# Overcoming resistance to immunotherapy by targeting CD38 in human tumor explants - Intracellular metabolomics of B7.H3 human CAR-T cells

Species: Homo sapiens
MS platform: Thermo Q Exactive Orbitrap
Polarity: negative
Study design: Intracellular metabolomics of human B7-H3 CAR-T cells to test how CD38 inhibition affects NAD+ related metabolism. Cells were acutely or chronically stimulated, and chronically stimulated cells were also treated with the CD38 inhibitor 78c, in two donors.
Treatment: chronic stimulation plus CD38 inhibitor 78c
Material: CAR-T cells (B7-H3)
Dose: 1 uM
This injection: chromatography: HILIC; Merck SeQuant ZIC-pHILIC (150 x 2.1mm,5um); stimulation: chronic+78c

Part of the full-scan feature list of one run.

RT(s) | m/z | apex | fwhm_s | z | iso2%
529 | 154.014 | 4.7e5 | 25 | - | -
529 | 396.045 | 4.3e5 | 7 | - | -
529 | 201.801 | 3.2e5 | 7 | - | -
529 | 263.040 | 3.2e5 | 10 | - | -
529 | 352.028 | 2.8e5 | 7 | - | -
529 | 318.046 | 2.5e5 | 6 | - | -
529 | 155.035 | 2.4e5 | 18 | - | -
529 | 505.096 | 2.3e5 | 5 | - | -
529 | 375.056 | 1.7e5 | 6 | - | -
531 | 364.118 | 1.1e6 | 13 | 1 | -
531 | 309.046 | 1.0e6 | 9 | 1 | -
531 | 154.062 | 9.2e5 | 17 | - | -
531 | 391.088 | 9.0e5 | 18 | 1 | -
531 | 447.138 | 5.8e5 | 8 | - | -
531 | 143.035 | 4.5e5 | 10 | - | -
531 | 325.041 | 3.5e5 | 7 | - | -
531 | 128.983 | 3.4e5 | 10 | - | -
531 | 115.040 | 3.2e5 | 36 | - | -
531 | 423.089 | 3.0e5 | 8 | - | -
531 | 395.094 | 2.8e5 | 7 | - | -
531 | 162.070 | 2.5e5 | 7 | - | -
531 | 287.040 | 2.4e5 | 9 | - | -
531 | 551.171 | 2.3e5 | 5 | - | -
531 | 343.051 | 2.3e5 | 9 | - | -
531 | 448.122 | 2.0e5 | 9 | - | -
532 | 170.093 | 8.2e5 | 14 | - | -
532 | 136.863 | 6.8e5 | 14 | - | -
532 | 307.030 | 4.9e5 | 7 | - | -
532 | 165.019 | 4.5e5 | 9 | - | -
532 | 139.051 | 4.0e5 | 16 | - | -
532 | 228.964 | 3.7e5 | 7 | - | -
532 | 549.174 | 3.5e5 | 8 | - | -
532 | 353.036 | 2.9e5 | 8 | - | -
532 | 78.959 | 2.8e5 | 13 | - | -
532 | 100.004 | 2.7e5 | 9 | - | -
532 | 136.891 | 2.2e5 | 14 | - | -
532 | 302.100 | 2.1e5 | 10 | - | -
532 | 418.111 | 2.0e5 | 6 | - | -
532 | 143.071 | 1.9e5 | 23 | - | -
532 | 279.035 | 1.8e5 | 6 | - | -
533 | 337.105 | 1.5e6 | 6 | - | -
533 | 405.095 | 4.5e5 | 6 | - | -
533 | 196.025 | 4.3e5 | 13 | - | -
533 | 336.109 | 4.0e5 | 5 | - | -
533 | 347.042 | 2.9e5 | 18 | - | -
533 | 282.091 | 2.8e5 | 8 | - | -
533 | 230.030 | 2.7e5 | 5 | - | -
533 | 215.056 | 2.6e5 | 13 | - | -
533 | 167.011 | 2.6e5 | 8 | - | -
533 | 363.073 | 2.2e5 | 9 | - | -
533 | 193.815 | 1.8e5 | 7 | - | -
534 | 439.148 | 1.5e6 | 13 | 1 | -
534 | 364.056 | 1.5e6 | 16 | - | -
534 | 308.066 | 1.2e6 | 15 | - | -
534 | 192.988 | 9.8e5 | 11 | - | -
534 | 152.995 | 9.6e5 | 11 | - | -
534 | 294.082 | 8.1e5 | 13 | 1 | -
534 | 428.108 | 6.6e5 | 7 | - | -
534 | 222.998 | 6.6e5 | 11 | - | -
534 | 181.027 | 6.5e5 | 9 | - | -
534 | 319.047 | 6.3e5 | 6 | - | -
534 | 393.084 | 5.9e5 | 7 | - | -
534 | 352.092 | 5.8e5 | 7 | - | -
534 | 179.019 | 5.8e5 | 33 | - | -
534 | 364.069 | 5.4e5 | 7 | - | -
534 | 219.175 | 4.9e5 | 469 | - | -
534 | 348.073 | 4.8e5 | 6 | - | -
534 | 125.001 | 4.4e5 | 8 | - | -
534 | 360.069 | 3.9e5 | 13 | - | -
534 | 321.063 | 2.9e5 | 23 | - | -
534 | 219.070 | 2.1e5 | 9 | - | -
535 | 345.067 | 6.0e5 | 14 | - | -
535 | 354.056 | 5.0e5 | 14 | - | -
535 | 329.072 | 3.9e5 | 13 | - | -
535 | 80.965 | 3.6e5 | 38 | - | -
535 | 327.056 | 2.8e5 | 17 | - | -
535 | 679.248 | 2.5e5 | 8 | - | -
535 | 241.071 | 2.4e5 | 10 | - | -
535 | 230.019 | 2.3e5 | 10 | - | -
535 | 420.176 | 2.3e5 | 7 | - | -
535 | 151.040 | 1.7e5 | 36 | - | -
536 | 397.109 | 3.6e5 | 9 | - | -
536 | 263.021 | 2.6e5 | 15 | - | -
536 | 165.025 | 2.1e5 | 8 | - | -
536 | 224.995 | 1.9e5 | 9 | - | -
538 | 288.119 | 4.6e5 | 11 | - | -
538 | 195.051 | 3.5e5 | 8 | - | -
538 | 359.035 | 3.5e5 | 8 | - | -
538 | 610.173 | 3.5e5 | 8 | - | -
538 | 109.040 | 3.2e5 | 48 | - | -
538 | 257.077 | 2.4e5 | 17 | - | -
538 | 152.035 | 1.9e5 | 21 | - | -
538 | 225.007 | 1.8e5 | 13 | - | -
539 | 373.044 | 9.7e5 | 9 | 1 | 28
539 | 334.058 | 7.5e5 | 14 | - | -
539 | 84.770 | 5.2e5 | 10 | - | -
539 | 143.107 | 3.4e5 | 144 | - | -
539 | 202.996 | 3.1e5 | 11 | - | -
539 | 430.128 | 2.6e5 | 7 | - | -
539 | 369.084 | 2.5e5 | 9 | - | -
539 | 367.057 | 2.0e5 | 11 | - | -
540 | 191.036 | 1.6e6 | 14 | - | -
540 | 96.977 | 9.2e5 | 32 | - | -
540 | 75.008 | 9.1e5 | 14 | - | -
540 | 541.099 | 5.2e5 | 8 | - | -
540 | 190.040 | 4.8e5 | 14 | - | -
540 | 369.044 | 4.5e5 | 9 | - | -
540 | 270.013 | 3.4e5 | 10 | - | -
540 | 513.107 | 2.4e5 | 8 | - | -
540 | 444.049 | 1.8e5 | 10 | - | -
541 | 165.096 | 4.2e5 | 11 | - | -
541 | 339.107 | 3.1e5 | 8 | - | -
541 | 557.073 | 1.8e5 | 6 | - | -
542 | 361.055 | 3.2e5 | 8 | - | -
542 | 293.068 | 2.7e5 | 17 | - | -
542 | 271.010 | 2.6e5 | 14 | - | -
542 | 428.094 | 2.1e5 | 20 | - | -
542 | 392.063 | 1.9e5 | 6 | - | -
542 | 451.021 | 1.9e5 | 9 | - | -
543 | 352.056 | 1.0e6 | 15 | - | -
543 | 443.047 | 1.0e6 | 13 | - | -
543 | 357.067 | 6.0e5 | 17 | - | -
543 | 306.051 | 5.4e5 | 12 | - | -
543 | 265.036 | 5.3e5 | 14 | - | -
543 | 442.051 | 4.7e5 | 14 | - | -
543 | 255.232 | 4.1e5 | 470 | - | -
543 | 380.063 | 3.3e5 | 16 | - | -
543 | 417.050 | 2.9e5 | 13 | - | -
543 | 115.076 | 2.8e5 | 36 | - | -
543 | 479.084 | 2.6e5 | 14 | - | -
543 | 409.079 | 2.4e5 | 15 | - | -
543 | 80.012 | 2.3e5 | 58 | - | -
543 | 227.014 | 2.3e5 | 14 | - | -
543 | 379.049 | 2.0e5 | 9 | - | -
543 | 451.089 | 1.9e5 | 16 | - | -
543 | 237.003 | 1.7e5 | 22 | - | -
544 | 268.017 | 1.4e6 | 16 | - | -
544 | 381.084 | 1.4e6 | 7 | - | -
544 | 383.063 | 7.4e5 | 12 | - | -
544 | 169.061 | 5.9e5 | 15 | - | -
544 | 325.058 | 5.3e5 | 12 | - | -
544 | 521.024 | 3.7e5 | 9 | - | -
544 | 227.067 | 3.0e5 | 12 | - | -
544 | 419.063 | 2.9e5 | 7 | - | -
544 | 411.095 | 2.7e5 | 15 | - | -
544 | 337.094 | 2.3e5 | 6 | - | -
544 | 299.051 | 2.3e5 | 8 | - | -
544 | 497.094 | 2.1e5 | 14 | - | -
544 | 248.973 | 1.8e5 | 38 | - | -
546 | 380.088 | 3.1e5 | 10 | - | -
546 | 364.005 | 3.0e5 | 10 | - | -
546 | 351.092 | 3.0e5 | 9 | - | -
546 | 179.056 | 3.0e5 | 16 | - | -
546 | 407.083 | 2.8e5 | 25 | - | -
546 | 382.079 | 2.5e5 | 18 | - | -
546 | 449.076 | 2.1e5 | 9 | - | -
546 | 229.046 | 1.9e5 | 8 | - | -
546 | 520.027 | 1.8e5 | 6 | - | -
547 | 249.025 | 1.2e6 | 14 | - | -
547 | 365.002 | 1.2e6 | 10 | 1 | -
547 | 155.993 | 9.9e5 | 12 | - | -
547 | 345.995 | 6.9e5 | 9 | - | -
547 | 271.056 | 3.2e5 | 15 | - | -
547 | 424.968 | 3.0e5 | 9 | - | -
547 | 242.030 | 2.8e5 | 10 | - | -
547 | 207.050 | 2.4e5 | 8 | - | -
547 | 149.035 | 1.9e5 | 12 | - | -
547 | 221.056 | 1.7e5 | 6 | - | -
547 | 339.005 | 1.7e5 | 10 | - | -
548 | 335.061 | 1.5e6 | 12 | - | -
548 | 435.077 | 1.2e6 | 15 | 1 | -
548 | 331.047 | 1.1e6 | 10 | 1 | 22
548 | 151.051 | 6.5e5 | 12 | - | -
548 | 377.072 | 5.2e5 | 10 | 1 | -
548 | 170.833 | 3.1e5 | 8 | - | -
548 | 409.025 | 2.8e5 | 9 | - | -
548 | 371.062 | 2.5e5 | 10 | - | -
548 | 330.051 | 2.5e5 | 9 | - | -
548 | 168.836 | 2.1e5 | 7 | - | -
548 | 199.072 | 2.0e5 | 12 | - | -
548 | 172.830 | 2.0e5 | 7 | - | -
548 | 171.041 | 1.7e5 | 17 | - | -
548 | 229.082 | 1.7e5 | 31 | - | -
549 | 154.947 | 8.5e5 | 23 | - | -
549 | 203.019 | 7.5e5 | 12 | - | -
549 | 265.056 | 4.3e5 | 16 | - | -
549 | 161.045 | 4.2e5 | 20 | - | -
549 | 208.934 | 3.5e5 | 10 | - | -
549 | 283.029 | 2.5e5 | 9 | - | -
549 | 282.993 | 2.3e5 | 14 | - | -
549 | 361.007 | 2.0e5 | 9 | - | -
549 | 353.036 | 1.8e5 | 19 | - | -
549 | 285.024 | 1.8e5 | 17 | - | -
549 | 223.045 | 1.7e5 | 20 | - | -
550 | 168.043 | 3.4e5 | 13 | - | -
550 | 360.970 | 2.2e5 | 10 | - | -
550 | 290.099 | 2.0e5 | 28 | - | -
550 | 94.983 | 1.7e5 | 8 | - | -
551 | 362.986 | 1.8e5 | 12 | - | -
551 | 288.949 | 1.7e5 | 10 | - | -
553 | 189.051 | 3.2e5 | 20 | - | -
553 | 336.898 | 2.2e5 | 15 | - | -
554 | 245.030 | 1.5e6 | 25 | - | -
554 | 321.080 | 9.2e5 | 16 | - | -
554 | 390.981 | 5.4e5 | 12 | 1 | -
554 | 395.083 | 4.3e5 | 14 | - | -
554 | 363.056 | 3.5e5 | 13 | - | -
554 | 126.019 | 3.2e5 | 22 | - | -
554 | 236.987 | 3.2e5 | 13 | - | -
554 | 371.046 | 3.0e5 | 13 | - | -
554 | 303.035 | 2.5e5 | 16 | - | -
554 | 291.035 | 2.5e5 | 20 | - | -
554 | 314.965 | 2.4e5 | 10 | - | -
554 | 364.985 | 2.4e5 | 10 | - | -
554 | 276.931 | 2.1e5 | 15 | - | -
554 | 491.084 | 1.9e5 | 14 | - | -
554 | 239.139 | 1.7e5 | 102 | - | -
555 | 372.970 | 4.9e5 | 13 | - | -
555 | 349.077 | 3.3e5 | 10 | - | -
555 | 125.900 | 2.4e5 | 25 | - | -
555 | 332.975 | 1.8e5 | 10 | - | -
556 | 127.051 | 1.0e6 | 10 | - | -
556 | 188.019 | 7.6e5 | 13 | - | -
556 | 130.998 | 4.5e5 | 22 | - | -
556 | 199.035 | 3.9e5 | 9 | - | -
556 | 108.012 | 2.6e5 | 12 | - | -
556 | 405.067 | 2.6e5 | 15 | - | -
556 | 144.030 | 2.3e5 | 24 | - | -
556 | 313.112 | 2.3e5 | 6 | - | -
556 | 684.086 | 2.0e5 | 12 | - | -
556 | 289.067 | 1.9e5 | 12 | - | -
556 | 212.056 | 1.8e5 | 24 | - | -
557 | 337.041 | 1.3e6 | 39 | 1 | -
557 | 383.046 | 1.2e6 | 14 | - | -
557 | 247.093 | 1.1e6 | 12 | 1 | -
557 | 100.985 | 8.5e5 | 101 | - | -
557 | 292.058 | 5.2e5 | 8 | - | -
557 | 294.993 | 3.8e5 | 15 | - | -
557 | 116.035 | 3.3e5 | 12 | - | -
557 | 118.051 | 3.0e5 | 13 | - | -
557 | 246.033 | 1.9e5 | 16 | - | -
558 | 166.054 | 9.6e5 | 141 | - | -
558 | 230.066 | 7.9e5 | 10 | - | -
558 | 195.051 | 4.9e5 | 10 | - | -
558 | 124.002 | 2.5e5 | 5 | - | -
559 | 121.040 | 8.9e5 | 9 | - | -
559 | 341.072 | 4.5e5 | 15 | - | -
559 | 355.051 | 3.5e5 | 30 | - | -
559 | 112.987 | 2.9e5 | 7 | - | -
559 | 307.078 | 2.7e5 | 12 | - | -
559 | 325.041 | 2.5e5 | 25 | - | -
559 | 366.067 | 2.3e5 | 27 | - | -
561 | 175.016 | 1.3e6 | 6 | - | -
561 | 787.119 | 3.5e5 | 10 | 1 | -
561 | 307.030 | 2.7e5 | 38 | - | -
561 | 125.900 | 2.5e5 | 18 | - | -
561 | 218.066 | 2.2e5 | 10 | - | -
562 | 348.062 | 4.9e5 | 13 | - | -
562 | 163.999 | 4.0e5 | 14 | - | -
562 | 418.000 | 2.9e5 | 10 | - | -
562 | 79.957 | 2.5e5 | 13 | - | -
562 | 329.032 | 1.9e5 | 16 | - | -
562 | 404.012 | 1.7e5 | 12 | - | -
563 | 349.058 | 1.5e6 | 14 | 1 | -
563 | 249.021 | 8.0e5 | 10 | - | -
563 | 365.035 | 7.0e5 | 15 | - | -
563 | 391.051 | 6.7e5 | 12 | - | -
563 | 321.013 | 5.8e5 | 13 | - | -
563 | 125.006 | 5.2e5 | 10 | - | -
563 | 319.047 | 5.1e5 | 13 | - | -
563 | 333.026 | 4.4e5 | 17 | - | -
563 | 116.007 | 4.1e5 | 8 | - | -
563 | 214.048 | 3.9e5 | 9 | - | -
563 | 543.014 | 2.3e5 | 5 | - | -
563 | 838.137 | 2.2e5 | 13 | - | -
563 | 280.001 | 1.9e5 | 13 | - | -
563 | 199.170 | 1.8e5 | 154 | - | -
563 | 254.015 | 1.8e5 | 30 | - | -
564 | 189.003 | 7.8e5 | 20 | - | -
564 | 121.040 | 7.6e5 | 10 | - | -
564 | 341.108 | 6.6e5 | 13 | - | -
564 | 174.962 | 6.0e5 | 8 | - | -
564 | 112.988 | 5.8e5 | 7 | - | -
564 | 175.050 | 4.4e5 | 7 | - | -
564 | 83.014 | 4.0e5 | 21 | - | -
564 | 463.015 | 3.5e5 | 8 | - | -
564 | 175.041 | 3.3e5 | 15 | - | -
564 | 347.025 | 3.2e5 | 20 | - | -
564 | 499.050 | 2.9e5 | 6 | - | -
564 | 357.026 | 2.9e5 | 12 | - | -
564 | 350.048 | 2.8e5 | 14 | - | -
564 | 286.977 | 2.6e5 | 12 | - | -
564 | 125.004 | 2.5e5 | 10 | - | -
564 | 521.032 | 2.4e5 | 8 | - | -
564 | 421.062 | 1.8e5 | 16 | - | -
564 | 393.067 | 1.7e5 | 18 | - | -
565 | 374.041 | 1.3e6 | 13 | - | -
565 | 113.024 | 8.0e5 | 17 | - | -
565 | 122.975 | 6.3e5 | 19 | - | -
565 | 346.046 | 4.2e5 | 10 | - | -
565 | 200.024 | 3.9e5 | 12 | - | -
565 | 411.077 | 2.3e5 | 21 | - | -
565 | 265.019 | 2.3e5 | 21 | - | -
565 | 112.999 | 1.7e5 | 34 | - | -
565 | 208.985 | 1.7e5 | 32 | - | -
566 | 322.021 | 1.5e6 | 10 | 1 | -
566 | 201.021 | 1.4e6 | 12 | 1 | -
566 | 222.043 | 1.0e6 | 10 | - | -
566 | 278.001 | 8.2e5 | 15 | - | -
566 | 113.035 | 6.3e5 | 13 | - | -
566 | 393.047 | 5.9e5 | 10 | - | -
566 | 546.109 | 4.2e5 | 10 | - | -
566 | 361.021 | 3.6e5 | 9 | - | -
566 | 234.991 | 3.4e5 | 14 | - | -
566 | 429.047 | 2.5e5 | 15 | - | -
566 | 318.050 | 1.9e5 | 13 | - | -
566 | 87.045 | 1.8e5 | 39 | - | -
566 | 129.092 | 1.7e5 | 99 | - | -
566 | 278.051 | 1.7e5 | 10 | - | -
568 | 253.001 | 9.7e5 | 16 | - | -
568 | 437.019 | 5.0e5 | 9 | - | -
568 | 157.123 | 4.2e5 | 469 | - | -
568 | 374.053 | 2.8e5 | 13 | - | -
568 | 345.026 | 2.8e5 | 15 | - | -
568 | 507.079 | 2.6e5 | 12 | - | -
568 | 520.034 | 2.5e5 | 7 | - | -
568 | 469.017 | 2.5e5 | 10 | - | -
568 | 279.997 | 2.2e5 | 14 | - | -
569 | 373.038 | 1.1e6 | 12 | - | -
569 | 197.006 | 7.7e5 | 13 | - | -
569 | 175.086 | 5.2e5 | 13 | - | -
569 | 389.012 | 1.8e5 | 6 | - | -
570 | 356.975 | 9.7e5 | 21 | 1 | -
570 | 394.062 | 2.1e5 | 20 | - | -
570 | 386.087 | 1.9e5 | 7 | - | -
570 | 332.030 | 1.9e5 | 9 | - | -
570 | 334.046 | 1.9e5 | 13 | - | -
571 | 349.041 | 5.9e5 | 24 | - | -
571 | 443.077 | 2.8e5 | 10 | - | -
571 | 372.030 | 2.7e5 | 9 | - | -
571 | 169.014 | 2.5e5 | 49 | - | -
571 | 355.979 | 2.4e5 | 18 | - | -
571 | 142.014 | 2.4e5 | 39 | - | -
572 | 161.045 | 1.3e6 | 10 | 1 | -
572 | 385.062 | 9.5e5 | 24 | - | -
573 | 309.046 | 5.9e5 | 23 | - | -
573 | 188.056 | 3.3e5 | 12 | - | -
573 | 86.024 | 2.7e5 | 21 | - | -
574 | 228.051 | 3.8e5 | 23 | - | -
574 | 324.065 | 2.5e5 | 28 | - | -
576 | 257.077 | 3.3e5 | 13 | - | -
576 | 336.057 | 2.6e5 | 19 | - | -
576 | 135.056 | 1.9e5 | 19 | - | -
577 | 125.900 | 2.3e5 | 19 | - | -
577 | 225.099 | 2.0e5 | 12 | - | -
578 | 275.087 | 4.7e5 | 23 | - | -
578 | 301.067 | 2.8e5 | 12 | - | -
578 | 186.040 | 2.0e5 | 15 | - | -
578 | 162.960 | 2.0e5 | 14 | - | -
578 | 193.035 | 1.9e5 | 25 | - | -
579 | 201.040 | 9.5e5 | 29 | - | -
579 | 229.046 | 4.0e5 | 12 | - | -
579 | 255.062 | 3.6e5 | 25 | - | -
579 | 194.939 | 1.8e5 | 12 | - | -
579 | 298.913 | 1.8e5 | 12 | - | -
579 | 194.045 | 1.8e5 | 12 | - | -
580 | 133.014 | 1.5e6 | 24 | - | -
580 | 251.040 | 5.8e5 | 30 | - | -
580 | 336.898 | 2.6e5 | 15 | 1 | -
580 | 170.009 | 2.0e5 | 17 | - | -
580 | 177.040 | 1.8e5 | 12 | - | -
580 | 185.056 | 1.8e5 | 22 | - | -
581 | 153.019 | 1.2e6 | 14 | 1 | -
581 | 328.058 | 8.0e5 | 12 | 1 | -
581 | 257.030 | 6.6e5 | 14 | 1 | -
581 | 258.920 | 6.5e5 | 16 | - | -
581 | 125.024 | 4.7e5 | 25 | - | -
581 | 291.072 | 3.7e5 | 13 | - | -
581 | 272.088 | 3.4e5 | 14 | - | -
581 | 152.534 | 3.0e5 | 12 | - | -
581 | 332.975 | 3.0e5 | 17 | - | -
581 | 350.040 | 2.2e5 | 8 | - | -
581 | 134.047 | 2.0e5 | 17 | - | -
581 | 289.067 | 1.9e5 | 23 | - | -
581 | 257.924 | 1.7e5 | 21 | - | -
583 | 203.019 | 9.6e5 | 15 | - | -
583 | 236.987 | 4.5e5 | 19 | - | -
583 | 266.998 | 3.1e5 | 16 | - | -
583 | 183.029 | 2.6e5 | 37 | - | -
583 | 344.033 | 2.4e5 | 14 | - | -
583 | 331.061 | 2.0e5 | 10 | - | -
583 | 382.100 | 2.0e5 | 10 | - | -
583 | 320.992 | 1.7e5 | 12 | - | -
584 | 74.025 | 1.3e6 | 10 | - | -
584 | 141.019 | 5.1e5 | 17 | - | -
585 | 104.035 | 1.0e6 | 10 | - | -
585 | 236.030 | 5.4e5 | 9 | - | -
585 | 178.035 | 1.7e5 | 43 | - | -
586 | 108.042 | 1.5e6 | 12 | - | -
586 | 343.030 | 1.2e6 | 17 | - | -
